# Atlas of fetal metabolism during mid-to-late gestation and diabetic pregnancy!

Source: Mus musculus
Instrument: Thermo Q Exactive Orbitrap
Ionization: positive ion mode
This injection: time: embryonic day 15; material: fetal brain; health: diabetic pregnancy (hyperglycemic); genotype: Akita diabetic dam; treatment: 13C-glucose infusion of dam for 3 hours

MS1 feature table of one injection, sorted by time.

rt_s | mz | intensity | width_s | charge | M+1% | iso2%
102 | 311.3047 | 1.5e5 | 54 | - | - | -
102 | 81.0694 | 1.3e5 | 15 | - | - | -
105 | 286.3004 | 2.3e5 | 29 | - | - | -
105 | 330.2628 | 2.2e5 | 24 | - | - | -
105 | 526.2916 | 2.2e5 | 21 | - | - | -
105 | 300.2890 | 2.2e5 | 29 | - | - | -
105 | 226.2159 | 2.2e5 | 23 | - | - | -
105 | 228.1952 | 2.0e5 | 38 | - | - | -
105 | 564.4141 | 1.8e5 | 26 | - | - | -
105 | 401.1585 | 1.7e5 | 18 | - | - | -
105 | 256.3076 | 1.6e5 | 21 | - | - | -
105 | 299.1686 | 1.4e5 | 38 | - | - | -
105 | 196.1692 | 1.4e5 | 21 | - | - | -
105 | 209.1531 | 1.4e5 | 21 | - | - | -
105 | 398.3254 | 1.3e5 | 24 | - | - | -
105 | 279.0932 | 1.1e5 | 15 | - | - | -
108 | 282.2072 | 2.3e5 | 18 | - | - | -
108 | 244.1903 | 2.2e5 | 12 | - | - | -
108 | 520.3384 | 2.0e5 | 24 | - | - | -
108 | 469.1736 | 1.9e5 | 12 | - | - | -
108 | 372.3096 | 1.8e5 | 18 | - | - | -
108 | 256.2490 | 1.5e5 | 15 | - | - | -
108 | 200.1641 | 1.2e5 | 18 | - | - | -
111 | 155.1062 | 2.2e5 | 24 | - | - | -
111 | 388.2530 | 2.0e5 | 12 | - | - | -
111 | 272.2575 | 1.7e5 | 12 | - | - | -
111 | 224.1639 | 1.5e5 | 12 | - | - | -
111 | 210.1483 | 1.5e5 | 21 | - | - | -
111 | 266.2052 | 1.4e5 | 15 | - | - | -
111 | 207.1586 | 1.1e5 | 30 | - | - | -
111 | 141.0906 | 9.2e4 | 33 | - | - | -
111 | 128.1068 | 7.7e4 | 24 | - | - | -
114 | 188.1641 | 2.3e5 | 12 | - | - | -
117 | 221.1694 | 2.1e5 | 15 | - | - | -
117 | 183.1012 | 1.1e5 | 18 | - | - | -
120 | 220.1538 | 2.4e5 | 9 | - | - | -
120 | 193.1563 | 2.3e5 | 12 | - | - | -
120 | 216.1591 | 2.3e5 | 9 | - | - | -
120 | 196.0964 | 2.1e5 | 9 | - | - | -
120 | 200.1449 | 2.0e5 | 12 | - | - | -
120 | 139.1114 | 1.8e5 | 12 | - | - | -
120 | 198.1486 | 1.7e5 | 18 | - | - | -
120 | 218.1382 | 1.5e5 | 21 | - | - | -
120 | 158.1172 | 1.5e5 | 21 | - | - | -
120 | 121.1012 | 1.4e5 | 12 | - | - | -
120 | 217.1541 | 1.3e5 | 22 | - | - | -
120 | 117.0910 | 1.2e5 | 12 | - | - | -
120 | 171.1012 | 9.9e4 | 16 | - | - | -
120 | 240.1418 | 9.2e4 | 155 | - | - | -
123 | 162.0580 | 8.4e4 | 22 | - | - | -
123 | 585.5310 | 8.1e4 | 22 | - | - | -
126 | 172.1158 | 1.8e5 | 78 | - | - | -
126 | 376.3410 | 1.7e5 | 31 | - | - | -
126 | 383.3259 | 1.6e5 | 59 | - | - | -
126 | 260.1850 | 1.3e5 | 35 | - | - | -
126 | 282.3224 | 1.1e5 | 22 | - | - | -
126 | 187.1260 | 8.0e4 | 311 | - | - | -
126 | 340.3314 | 4.7e4 | 25 | - | - | -
126 | 433.3296 | 4.6e4 | 299 | - | - | -
129 | 125.0708 | 1.1e5 | 34 | - | - | -
129 | 101.0711 | 6.5e4 | 28 | - | - | -
129 | 251.1020 | 6.3e4 | 41 | - | - | -
129 | 420.3177 | 6.0e4 | 156 | - | - | -
129 | 136.0213 | 5.5e4 | 114 | - | - | -
129 | 157.0856 | 4.2e4 | 32 | - | - | -
133 | 222.0521 | 1.7e5 | 19 | - | - | -
133 | 151.0962 | 1.7e5 | 28 | - | - | -
133 | 194.1171 | 1.3e5 | 248 | - | - | -
133 | 590.3588 | 1.2e5 | 37 | 1 | 49 | -
133 | 212.0146 | 9.8e4 | 98 | - | - | -
133 | 130.0861 | 9.3e4 | 50 | - | - | -
133 | 462.2966 | 8.3e4 | 16 | - | - | -
133 | 174.0217 | 6.6e4 | 35 | - | - | -
133 | 452.3833 | 5.6e4 | 25 | - | - | -
133 | 194.0752 | 4.6e4 | 32 | - | - | -
133 | 258.1693 | 3.9e4 | 32 | - | - | -
133 | 197.0930 | 3.6e4 | 19 | - | - | -
135 | 173.1282 | 1.2e5 | 25 | - | - | -
135 | 168.1227 | 1.2e5 | 29 | - | - | -
135 | 146.1172 | 1.0e5 | 25 | - | - | -
135 | 304.2108 | 9.2e4 | 45 | - | - | -
135 | 84.2847 | 7.8e4 | 22 | - | - | -
135 | 155.0811 | 6.1e4 | 45 | - | - | -
135 | 359.3147 | 5.5e4 | 32 | - | - | -
135 | 348.3100 | 5.1e4 | 25 | - | - | -
135 | 208.1902 | 4.1e4 | 124 | - | - | -
139 | 144.0653 | 1.9e5 | 51 | 1 | 17 | -
139 | 208.1540 | 1.6e5 | 29 | - | - | -
139 | 579.3674 | 8.5e4 | 22 | - | - | -
139 | 100.0760 | 6.5e4 | 35 | - | - | -
139 | 212.1048 | 6.1e4 | 35 | - | - | -
139 | 301.1061 | 4.0e4 | 22 | - | - | -
139 | 340.2947 | 3.1e4 | 32 | - | - | -
139 | 401.2466 | 2.9e4 | 38 | - | - | -
142 | 234.1331 | 1.2e5 | 60 | - | - | -
142 | 86.0605 | 8.3e4 | 67 | - | - | -
142 | 146.0719 | 6.5e4 | 44 | - | - | -
145 | 212.0837 | 6.7e4 | 22 | - | - | -
145 | 509.1834 | 6.2e4 | 41 | - | - | -
148 | 282.2480 | 9.4e4 | 13 | - | - | -
148 | 243.0970 | 6.4e4 | 32 | - | - | -
148 | 280.2503 | 4.9e4 | 13 | - | - | -
148 | 223.1172 | 3.8e4 | 19 | - | - | -
148 | 207.1239 | 3.5e4 | 156 | - | - | -
148 | 201.1119 | 3.2e4 | 57 | - | - | -
148 | 132.1018 | 3.0e4 | 48 | - | - | -
148 | 90.0917 | 2.6e4 | 209 | - | - | -
148 | 143.0813 | 2.3e4 | 111 | - | - | -
148 | 354.2838 | 2.2e4 | 140 | - | - | -
151 | 282.2254 | 1.5e5 | 48 | - | - | -
151 | 146.9800 | 1.4e5 | 38 | - | - | -
151 | 160.0965 | 1.3e5 | 57 | - | - | -
151 | 127.0502 | 6.4e4 | 35 | - | - | -
151 | 282.2339 | 5.7e4 | 29 | - | - | -
151 | 154.0494 | 5.2e4 | 32 | - | - | -
151 | 247.1728 | 5.1e4 | 48 | - | - | -
151 | 102.0552 | 5.0e4 | 38 | - | - | -
151 | 283.3309 | 3.6e4 | 51 | - | - | -
151 | 190.0495 | 3.4e4 | 136 | - | - | -
151 | 233.1491 | 3.2e4 | 42 | - | - | -
151 | 280.3111 | 3.0e4 | 38 | - | - | -
151 | 476.1664 | 3.0e4 | 26 | - | - | -
155 | 256.1649 | 1.2e5 | 161 | - | - | -
155 | 404.3260 | 1.2e5 | 16 | - | - | -
155 | 150.0580 | 6.1e4 | 38 | - | - | -
155 | 159.1125 | 5.5e4 | 98 | - | - | -
155 | 124.0524 | 4.7e4 | 22 | - | - | -
155 | 161.0917 | 4.4e4 | 38 | - | - | -
155 | 170.0921 | 4.2e4 | 35 | - | - | -
155 | 168.0685 | 3.9e4 | 137 | - | - | -
158 | 123.0198 | 8.0e4 | 19 | - | - | -
158 | 203.1832 | 3.4e4 | 45 | - | - | -
158 | 434.3347 | 2.0e4 | 16 | - | - | -
158 | 252.0481 | 1.6e4 | 38 | - | - | -
161 | 123.0180 | 4.1e4 | 29 | - | - | -
161 | 198.1121 | 1.8e4 | 105 | - | - | -
164 | 148.0965 | 3.5e4 | 32 | - | - | -
167 | 250.0503 | 1.8e5 | 86 | 1 | 8 | -
167 | 250.0929 | 1.5e5 | 28 | - | - | -
167 | 189.1230 | 6.1e4 | 60 | - | - | -
167 | 147.0761 | 4.7e4 | 32 | - | - | -
167 | 164.0665 | 4.3e4 | 140 | - | - | -
167 | 259.1646 | 3.0e4 | 54 | - | - | -
167 | 256.0583 | 2.7e4 | 73 | - | - | -
167 | 212.0526 | 2.6e4 | 70 | - | - | -
167 | 380.0861 | 2.3e4 | 32 | - | - | -
167 | 128.9534 | 2.2e4 | 54 | - | - | -
171 | 209.0685 | 4.4e4 | 57 | - | - | -
171 | 445.1637 | 3.6e4 | 70 | - | - | -
171 | 124.0967 | 2.8e4 | 35 | - | - | -
171 | 115.0503 | 2.3e4 | 22 | - | - | -
171 | 148.1329 | 2.1e4 | 28 | - | - | -
171 | 269.1603 | 1.8e4 | 35 | - | - | -
171 | 204.0323 | 1.4e4 | 19 | - | - | -
174 | 219.1335 | 6.9e4 | 41 | - | - | -
174 | 123.0406 | 4.5e4 | 38 | - | - | -
174 | 316.1608 | 2.7e4 | 121 | - | - | -
174 | 216.0661 | 1.9e4 | 63 | - | - | -
174 | 173.1168 | 1.8e4 | 32 | - | - | -
174 | 274.1755 | 1.6e4 | 51 | - | - | -
174 | 765.5222 | 1.6e4 | 13 | - | - | -
177 | 217.1180 | 6.0e4 | 63 | - | - | -
177 | 154.0606 | 4.4e4 | 35 | - | - | -
177 | 150.0547 | 4.3e4 | 32 | - | - | -
177 | 309.3254 | 3.2e4 | 51 | - | - | -
177 | 304.2990 | 2.9e4 | 38 | - | - | -
180 | 176.0914 | 1.4e5 | 41 | - | - | -
180 | 286.1025 | 1.4e5 | 35 | - | - | -
180 | 282.3267 | 1.0e5 | 35 | - | - | -
180 | 169.0604 | 7.1e4 | 44 | - | - | -
180 | 81.3941 | 5.7e4 | 35 | - | - | -
180 | 377.1444 | 3.3e4 | 44 | - | - | -
180 | 254.1015 | 2.6e4 | 44 | - | - | -
180 | 279.1334 | 2.6e4 | 47 | - | - | -
180 | 462.1498 | 2.4e4 | 28 | - | - | -
180 | 503.3184 | 1.4e4 | 22 | - | - | -
183 | 240.1014 | 8.7e4 | 38 | 1 | 28 | -
183 | 164.0372 | 3.3e4 | 41 | - | - | -
183 | 260.1598 | 2.9e4 | 50 | - | - | -
183 | 178.0529 | 2.7e4 | 79 | - | - | -
183 | 168.1016 | 2.0e4 | 41 | - | - | -
183 | 305.0849 | 1.8e4 | 31 | - | - | -
183 | 316.1495 | 1.8e4 | 44 | - | - | -
183 | 194.1382 | 1.7e4 | 60 | - | - | -
183 | 225.0899 | 1.6e4 | 28 | - | - | -
186 | 151.0611 | 1.2e5 | 38 | - | - | -
186 | 206.0807 | 8.6e4 | 35 | - | - | -
186 | 220.1282 | 6.9e4 | 12 | - | - | -
186 | 224.0911 | 4.4e4 | 44 | - | - | -
186 | 229.0815 | 2.3e4 | 38 | - | - | -
186 | 223.1073 | 2.2e4 | 35 | - | - | -
186 | 170.0808 | 2.0e4 | 82 | - | - | -
186 | 227.1019 | 1.8e4 | 82 | - | - | -
186 | 179.1015 | 1.7e4 | 19 | - | - | -
190 | 283.1029 | 2.2e5 | 38 | 1 | 12 | -
190 | 312.1293 | 1.2e5 | 41 | - | - | -
190 | 221.1149 | 6.8e4 | 44 | - | - | -
190 | 220.1609 | 4.4e4 | 22 | - | - | -
190 | 261.1203 | 4.3e4 | 95 | - | - | -
190 | 220.1350 | 2.8e4 | 41 | - | - | -
